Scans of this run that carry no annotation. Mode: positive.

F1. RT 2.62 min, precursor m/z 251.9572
strong (>30%): 78.0336 106.0282 233.9399
medium (5-30%): 51.0219 95.0156 107.0305 113.9273 124.0392 180.1002 182.0443 234.9453
weak (<5%): 45.0352 95.0886 107.0838 143.1122 172.0630 177.0520 189.1419 195.0682 212.9848 250.0642 250.1287

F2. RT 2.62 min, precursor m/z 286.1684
strong (>30%): 114.0914 286.1654
medium (5-30%): 55.0541 69.0687 93.0707 96.0806 105.0689 194.1169 212.1289 227.1407 268.1516
weak (<5%): 80.0603 84.9606 112.0780 115.0955 135.1166 147.1160 175.1542 189.1261 195.1248 231.9687 242.1644

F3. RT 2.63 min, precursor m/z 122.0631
strong (>30%): 53.0384 79.0538 105.0332 105.0447
medium (5-30%): 51.0227 72.9361 77.0388 80.0500 90.9463 95.0491 96.0424 103.0543 108.9577 116.9657 117.9574 122.0593
weak (<5%): 55.9349 95.0583 95.0739 105.0725 106.0352 115.0052

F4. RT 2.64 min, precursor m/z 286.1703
strong (>30%): 96.0794 114.0917
medium (5-30%): 55.0545 115.0963 132.0868 268.1558
weak (<5%): 97.0821 105.0692 112.0748 135.1308 148.0010 194.1161 212.1279 213.1372 228.1458

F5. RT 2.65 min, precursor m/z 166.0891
strong (>30%): 103.0538 105.0698 116.9670 136.0751 147.0914 166.0866
medium (5-30%): 80.0491 84.9597 91.0523 92.0487 92.0568 95.0489 110.0606 115.9685 118.0652 120.0849 120.9813 121.0773 132.0690 145.0827 146.0646 148.0754

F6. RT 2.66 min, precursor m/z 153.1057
strong (>30%): 80.0491 107.0591 109.0761 135.0917
medium (5-30%): 65.0389 70.0662 82.0644 91.0541 95.0599 108.0680 108.9571 110.0596 112.0830 118.9434 119.0624 121.0792 122.0867 125.0704 127.0868 130.9818 134.0595 153.1018

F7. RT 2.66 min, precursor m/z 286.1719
strong (>30%): 96.0806 114.0911
medium (5-30%): 115.0943 119.0927 268.1539 286.1678
weak (<5%): 55.0540 69.0691 150.1339 154.1103 194.1199 212.1304 267.1697 284.2935

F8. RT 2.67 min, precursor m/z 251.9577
strong (>30%): 78.0334 106.0287 233.9417 251.9566
medium (5-30%): 51.0225 79.0376 93.0696 96.0458 98.0517 107.0355 110.0401 115.0777 122.0592 124.0400 124.0818 143.0892 149.0278 158.1086 166.9634 169.0566 234.9493 236.1279

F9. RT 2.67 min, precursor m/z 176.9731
strong (>30%): 55.9349 70.0648 71.0530 91.0545 94.0647 103.0530 104.0489 105.0700 106.9973 108.9569 118.0652 120.0572 121.0637 125.0031 125.9668 130.0647 132.0858 136.0755 146.9635 153.9533 157.0695 167.1280

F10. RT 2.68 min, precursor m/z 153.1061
strong (>30%): 109.0762 135.0912
medium (5-30%): 70.0668 80.0492 82.0682 95.0592 107.0594 108.0682 108.9570 110.0596 110.0791 116.9663 121.0760 122.0813 125.0707 127.0863 130.9816 131.9565 134.0577 136.0764 136.1000 153.1088

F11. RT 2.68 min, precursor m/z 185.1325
strong (>30%): 55.9346 72.9367 86.0966 90.9468 108.9591 131.9742 154.9639 159.9684
medium (5-30%): 74.9523 97.9692 112.1136 113.9635 114.0899 118.9426 123.9461 125.9614 126.9689 136.9524 144.9665 146.9630 153.9560 181.9542

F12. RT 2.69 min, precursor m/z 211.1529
strong (>30%): 70.0648 86.0957 98.0600 114.0920 183.1500
medium (5-30%): 72.0443 82.0655 91.0533 93.0696 96.0804 110.0797 113.0708 126.1274 127.0908 138.1293 153.0666 153.1376 154.0734 155.1561 169.0750 192.0637 194.1177

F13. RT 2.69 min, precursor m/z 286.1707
strong (>30%): 96.0812 114.0910
medium (5-30%): 69.0713 115.0998 122.0748 153.1072 212.1268 268.1557
weak (<5%): 55.0553 121.0996 131.0905 139.0983 144.0755 212.1387 213.1304 263.9086

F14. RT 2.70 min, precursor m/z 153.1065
strong (>30%): 109.0762 125.0720 135.0913
medium (5-30%): 53.0390 70.0647 79.0542 80.0504 82.0636 91.0531 94.0655 95.0614 107.0597 108.0590 108.0681 110.0605 110.0813 120.0679 121.0757 123.0140 127.0856 134.0606 136.0932

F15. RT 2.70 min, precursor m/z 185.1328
strong (>30%): 86.0960 90.9473 108.9580 112.1123 126.9693 131.9747
medium (5-30%): 55.9347 69.0697 82.0656 113.9647 114.0905 114.9593 125.9641 128.0582 136.9554 140.1059 146.9589 147.9258 153.9541 154.9623 157.1369 159.9693

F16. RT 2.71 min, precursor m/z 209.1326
strong (>30%): 70.0648 86.0963 98.0596 114.0913 138.1277 153.1384 153.1440 154.0738 183.1493
medium (5-30%): 91.0535 113.0708 114.0547 119.0489 126.0534 131.9710 138.1386 155.1552 168.0681 181.1324 181.1451 192.0705 209.1313

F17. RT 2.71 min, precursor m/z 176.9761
strong (>30%): 91.0543 97.0076 118.0633 120.0560 130.0658
medium (5-30%): 95.0516 103.0538 104.0495 105.0689 109.0734 115.0533 119.0475 125.0030 127.0525 132.0437 135.0654 149.9843 157.0661 158.0623 160.0760 175.0858 175.1027

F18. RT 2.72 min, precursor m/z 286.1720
strong (>30%): 96.0805 114.0911
medium (5-30%): 81.0434 105.0687 115.0945 123.1151 139.0997 203.9741 212.1255 212.1349 222.0702 225.1334 268.1516 268.1661
weak (<5%): 71.0467 91.0538 147.0781 147.1183 149.1199 180.0999 244.8759 261.9873

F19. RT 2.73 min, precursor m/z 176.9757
strong (>30%): 91.0544 95.0487 97.0081 103.0542 105.0713 118.0402 118.0651 120.0553 121.0647 130.0660 146.9597
medium (5-30%): 94.0675 104.0492 108.9566 113.0426 117.0428 121.0795 125.0041 127.0504 132.8810 133.0645 158.0711

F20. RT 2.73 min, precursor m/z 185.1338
strong (>30%): 86.0973 90.9476 108.9586 113.9635 126.9684 131.9757 136.9540
medium (5-30%): 56.9413 57.0697 72.9365 97.9681 106.9630 112.1122 114.0798 114.0907 118.9433 123.9435 132.9660 148.9689 148.9769 154.9639 159.9721

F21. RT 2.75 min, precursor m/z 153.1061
strong (>30%): 107.0609 109.0764 125.0704 135.0912
medium (5-30%): 53.0385 55.0538 70.0648 80.0498 82.0651 85.0422 91.0540 108.0423 108.0697 110.0767 116.9650 121.0755 127.0835 130.9800 134.0590 136.0945
weak (<5%): 79.0540 108.9569

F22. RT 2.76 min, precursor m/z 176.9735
strong (>30%): 91.0541 97.0082 118.0641 120.0551 130.0650 132.0462
medium (5-30%): 90.9481 103.0522 104.0495 105.0714 106.0637 108.9576 119.0496 121.0645 121.0747 125.0023 132.0771 146.9621 150.0616 154.9667 160.0761 175.0861

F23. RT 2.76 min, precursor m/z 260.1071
strong (>30%): 107.0506 125.0718 130.0636 197.1282
medium (5-30%): 84.0842 85.0396 91.0541 115.0488 120.0804 126.0758 128.0486 141.1009 146.0614 157.0750 158.0811 169.1342 170.1467 203.0846 203.1186 231.1116 242.0904 243.1045

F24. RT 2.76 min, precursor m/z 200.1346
strong (>30%): 108.9582 128.9511 146.9619 153.9561
medium (5-30%): 55.9350 71.9305 72.9367 89.9388 90.9473 96.0814 114.0917 117.9336 125.9606 126.9679 128.1063 131.9752 135.9461 149.9815 154.1221 158.9600 173.0360 176.9733

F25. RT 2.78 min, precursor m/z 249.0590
strong (>30%): 77.0386 79.0546 91.0530 103.0563 105.0704 110.0671 123.0797 137.0597 151.0745 161.0678 194.9704
medium (5-30%): 81.0702 88.0209 98.9822 105.0331 107.0865 109.0645 122.0749 133.0644 153.0392 203.9427 205.1450

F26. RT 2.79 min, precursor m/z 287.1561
strong (>30%): 81.0453 114.0907
medium (5-30%): 55.0177 69.0688 96.0796 105.0701 108.0905 109.0626 110.0448 115.0930 118.0691 122.0711 123.0793 139.0971 140.1088 146.0569 155.0855 173.0965 177.9750 181.1936 196.1006 227.1256

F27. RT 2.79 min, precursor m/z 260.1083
strong (>30%): 125.0709 130.0639 197.1284
medium (5-30%): 84.0448 91.0533 105.1441 107.0501 113.1068 120.0808 132.0453 134.0594 141.1014 146.0588 153.0676 154.0679 157.0772 169.1339 175.0875 203.1657 228.9501 231.9870 242.0914

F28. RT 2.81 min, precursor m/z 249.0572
strong (>30%): 79.0538 91.0544 105.0438 105.0705 109.0646 151.0751
medium (5-30%): 77.0393 95.0516 95.0847 98.9845 102.8691 103.0544 107.0852 110.0651 111.0088 123.0800 131.0526 138.0557 153.0518 161.0721 169.0914 203.9374

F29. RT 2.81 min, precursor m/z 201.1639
strong (>30%): 108.9586 125.9601 146.9617 153.9561
medium (5-30%): 55.9339 72.9365 85.0659 86.0964 90.9483 96.0801 107.9540 114.0928 128.1080 128.9511 129.1094 130.0680 135.9448 142.1248 145.1333 176.9716 177.9819 186.0517

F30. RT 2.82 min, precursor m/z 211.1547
strong (>30%): 70.0646 86.0965 98.0599 114.0911 138.1261 183.1485
medium (5-30%): 72.0448 91.0538 96.0803 137.1112 152.0753 153.0638 153.0725 154.0740 155.0772 155.1531 169.0750 184.1525 192.0686 192.0975 193.0764 194.1172

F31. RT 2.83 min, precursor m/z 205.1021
strong (>30%): 91.0543 120.0805
medium (5-30%): 92.0497 103.0545 105.0695 114.0428 117.0565 121.0833 130.0661 131.0485 132.0811 148.0771
weak (<5%): 77.0377 77.0423 82.0309 104.0575 106.0750 115.0519 119.0720 134.9811 177.1084 178.1083

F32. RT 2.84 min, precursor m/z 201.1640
strong (>30%): 55.9344 86.0964 90.9474 108.9587 125.9622 128.1062 128.9515 145.1332 146.9621 153.9565 176.9704
medium (5-30%): 72.9363 96.0821 106.9792 114.0908 117.0755 117.9347 135.9459 153.0650 159.1491 177.9771 186.0258

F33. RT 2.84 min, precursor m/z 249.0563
strong (>30%): 53.0378 79.0548 91.0531 95.0873 105.0691 151.0766
medium (5-30%): 93.0719 96.0836 98.9838 98.9905 103.0540 109.0643 110.0979 123.0824 137.0698 176.0946 188.0801 189.1092 203.9459 206.0977 230.1371 233.9855

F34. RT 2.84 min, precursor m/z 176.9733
strong (>30%): 91.0540 103.0540 118.0652 121.0650 130.0657 136.0747 175.0872
medium (5-30%): 90.0489 105.0704 117.0584 120.0561 120.0818 125.0029 126.9715 127.0500 130.1036 131.0765 132.0520 132.0823 158.0679 160.0760 163.0814

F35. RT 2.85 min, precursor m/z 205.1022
strong (>30%): 91.0540 103.0542 120.0809
medium (5-30%): 105.0706 114.0421 121.0834 130.0646 131.0496 132.0802 148.0761
weak (<5%): 160.0746 177.1071

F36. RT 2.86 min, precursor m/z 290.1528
strong (>30%): 95.0469 95.0855 96.0814 107.0869 109.0997 130.0647 131.9763 133.0528 146.0605 147.0830 189.1683 191.0396 213.0645 245.1307 261.0639 272.1059 279.0699 280.0769
medium (5-30%): 55.0539 107.0469 188.0384 243.0379

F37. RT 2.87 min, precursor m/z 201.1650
strong (>30%): 86.0965 108.9580 128.1071 145.1327 146.9611 153.9567 176.9710
medium (5-30%): 55.9344 89.9403 90.9470 96.0792 106.9793 114.0917 117.9340 125.9614 128.9516 131.9746 135.9442 142.1220 153.0676 159.1488 177.9635

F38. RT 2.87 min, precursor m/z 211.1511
strong (>30%): 70.0656 86.0963 98.0606 114.0916 138.1267 154.0743 183.1503
medium (5-30%): 72.0439 91.0544 92.0619 96.0823 97.0645 110.0638 127.0875 137.0750 153.0719 155.1564 169.0764 184.1527 192.0637 193.0807 194.1166

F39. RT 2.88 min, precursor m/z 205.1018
strong (>30%): 91.0538 120.0808
medium (5-30%): 103.0540 114.0419 121.0847 131.0484 132.0805
weak (<5%): 105.0694 117.0572 130.0641 148.0758 160.0745 177.1032

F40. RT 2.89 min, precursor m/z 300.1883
strong (>30%): 96.0806 114.0917
medium (5-30%): 175.1174 197.1353 212.1256 212.1341 230.1380 255.2198 259.1718 282.1674
weak (<5%): 55.0532 95.0861 97.0840 115.0926 115.1007 121.1014 131.0846 133.1009 134.0653 135.1174 145.1053 281.1601

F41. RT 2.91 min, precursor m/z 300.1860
strong (>30%): 96.0804 114.0914
medium (5-30%): 55.0538 115.0952 212.1275 230.1391
weak (<5%): 91.0555 194.1181 282.1678

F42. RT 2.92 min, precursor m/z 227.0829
strong (>30%): 86.0601 114.0542 118.9430 123.9450 136.9514 146.9618 181.9532 209.1293
medium (5-30%): 86.0968 91.0542 100.0778 108.9575 125.9619 128.9518 131.9774 147.0854 153.9578 154.9627 159.9811 163.9390 204.9646 204.9738

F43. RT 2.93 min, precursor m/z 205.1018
strong (>30%): 120.0808
medium (5-30%): 91.0542 103.0544 114.0424 121.0841 131.0494 132.0810 148.0759
weak (<5%): 105.0703 117.0576 130.0653 160.0746 177.1029

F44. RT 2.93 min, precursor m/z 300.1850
strong (>30%): 96.0806 114.0916
medium (5-30%): 115.0959 212.1274 282.1676
weak (<5%): 69.0705 194.1160

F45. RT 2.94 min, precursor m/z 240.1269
strong (>30%): 45.0332 91.0539 105.0665 110.0957 126.0918 134.0596 134.0967 136.0762 139.0511 148.0504 152.0706 163.1209 164.0820 164.1322 178.0866 180.1003 181.0846 192.0777 198.1125 221.1663 222.1118 223.1132

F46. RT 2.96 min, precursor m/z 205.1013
strong (>30%): 120.0806
medium (5-30%): 91.0543 103.0540 114.0424 121.0836 131.0487 132.0808
weak (<5%): 105.0699 117.0564 130.0665 148.0759 160.0718

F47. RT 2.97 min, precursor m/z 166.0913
strong (>30%): 91.0538 103.0536 105.0698 121.0641
medium (5-30%): 77.0386 80.0483 93.0686 95.0482 105.0428 107.0603 108.0446 108.0813 110.0600 116.9693 121.0739 122.0662 132.0721 138.9899 148.0750 164.0339 164.0750 164.0940

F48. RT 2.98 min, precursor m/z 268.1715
strong (>30%): 125.0707 209.1283 226.1548
medium (5-30%): 70.0656 84.0807 126.0917 154.0735 210.1313
weak (<5%): 98.0599 181.1348 227.1573

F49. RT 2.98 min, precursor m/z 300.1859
strong (>30%): 96.0806 114.0914
medium (5-30%): 55.0543 69.0693 115.0942 212.1278
weak (<5%): 230.1388 282.1700

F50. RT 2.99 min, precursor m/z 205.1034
strong (>30%): 103.0540 120.0805
medium (5-30%): 91.0541 114.0422 121.0849 130.0653 131.0489 132.0805 148.0753
weak (<5%): 115.0550 117.0566 160.0741 177.1021

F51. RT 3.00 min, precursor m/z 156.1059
strong (>30%): 70.0651 97.0074 108.9577 114.0921 125.0026
medium (5-30%): 45.0331 53.0383 55.9340 78.9984 79.0546 82.0643 90.9466 96.0798 97.0650 106.9913 116.9671 126.9677 127.0857 130.0676 131.1181 131.9757 132.0826

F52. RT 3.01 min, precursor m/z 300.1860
strong (>30%): 96.0808 114.0913
medium (5-30%): 55.0539 69.0704 115.0955 212.1273
weak (<5%): 194.1184 230.1391 282.1695

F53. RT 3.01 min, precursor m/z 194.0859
strong (>30%): 107.0490 134.0601
medium (5-30%): 70.0646 91.0527 98.0597 103.0530 106.0653 108.0522 121.0647 135.0435 135.0636 152.0706
weak (<5%): 77.0398 116.0501 133.0503 144.0545 147.0926

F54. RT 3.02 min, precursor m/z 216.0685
strong (>30%): 194.9489 198.0919
medium (5-30%): 91.0520 93.0701 100.0780 105.0692 112.9488 114.0915 115.0545 118.0662 123.0810 145.0779 150.0800 151.0629 154.0730 164.9814 165.0940 170.0815 178.0675 183.1005 183.1109 199.0915

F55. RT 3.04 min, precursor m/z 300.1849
strong (>30%): 96.0805 114.0914
medium (5-30%): 69.0700 212.1277
weak (<5%): 55.0536 97.0836 115.0944 282.1690

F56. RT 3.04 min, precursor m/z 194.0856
strong (>30%): 107.0491 134.0604
medium (5-30%): 70.0646 79.0542 106.0643 121.0658 135.0435 135.0624 152.0710
weak (<5%): 77.0380 91.0546 98.0605 103.0547 108.0554 124.1114 133.0528 147.0904

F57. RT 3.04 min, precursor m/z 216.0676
strong (>30%): 99.0445 198.0920
medium (5-30%): 79.0541 81.0684 85.0677 86.0976 114.0927 115.0549 128.0539 128.9503 129.0707 130.0675 134.0366 146.0572 146.9604 151.0222 152.0638 153.0709 180.0823 183.0988 194.9519 199.0920

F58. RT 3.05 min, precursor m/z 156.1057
strong (>30%): 70.0652 82.0649 97.0076 114.0910 125.0010
medium (5-30%): 53.0389 55.0542 60.0430 69.0691 72.9367 79.0544 90.9472 96.0800 97.0671 98.1026 106.9911 108.9583 112.0752 125.9607 125.9672 127.0850 153.9554

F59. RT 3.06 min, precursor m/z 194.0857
strong (>30%): 107.0493 134.0602
medium (5-30%): 70.0646 106.0651 108.0524 121.0648 135.0438 135.0636 152.0701
weak (<5%): 77.0384 98.0601 103.0555 117.0583 141.1385 144.0551 154.0718 169.1334

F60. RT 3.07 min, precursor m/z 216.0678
strong (>30%): 198.0914
medium (5-30%): 53.0042 85.0387 91.0555 103.0524 121.1018 132.0476 142.0686 146.0586 146.0667 146.9607 152.0623 153.0692 155.1042 183.1017 188.1309 194.9429 199.0896 199.1002 212.9575
weak (<5%): 86.0056 180.0797

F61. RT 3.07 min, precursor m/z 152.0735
strong (>30%): 107.0495 134.0600
medium (5-30%): 55.0166 77.0377 79.0546 80.0495 80.9440 91.0547 95.0509 95.0725 105.0689 106.0636 106.0686 108.0522 109.0752 116.9660 117.0585 118.0386 123.0147 130.9812 130.9868 135.0913

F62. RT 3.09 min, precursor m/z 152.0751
strong (>30%): 107.0492 134.0603
medium (5-30%): 70.0656 77.0387 79.0533 91.0532 92.0486 93.0629 95.0498 105.0706 106.0663 108.0536 109.0751 110.0609 116.9662 117.0602 123.0153 133.0519 133.0910 135.0450 135.0660 135.0919

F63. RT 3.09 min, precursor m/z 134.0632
strong (>30%): 91.0541 107.0495 134.0607
medium (5-30%): 51.0221 53.0384 54.0426 55.9337 67.9375 77.0385 79.0543 86.0971 89.0391 95.0479 97.0073 105.0464 106.0645 108.0522 109.0572 117.0569 118.9411 126.9674 132.0736

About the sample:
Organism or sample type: Salinispora arenicola
Acquired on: QToF Bruker Impact 2
Preparation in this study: Solid A1 agar culture 14 days at 28 C, biomass extracted 2 h with ethyl acetate, evaporated; analysed by LC-HRMS/MS on a Bruker Impact II QToF.
Run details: extract: ethyl acetate; strain: SH-78; time: 14 days; medium: A1 solid agar medium; material: culture extract; setting: solid culture
Title: Salinispora Arenicola Culture Solide 14 jours Acetate
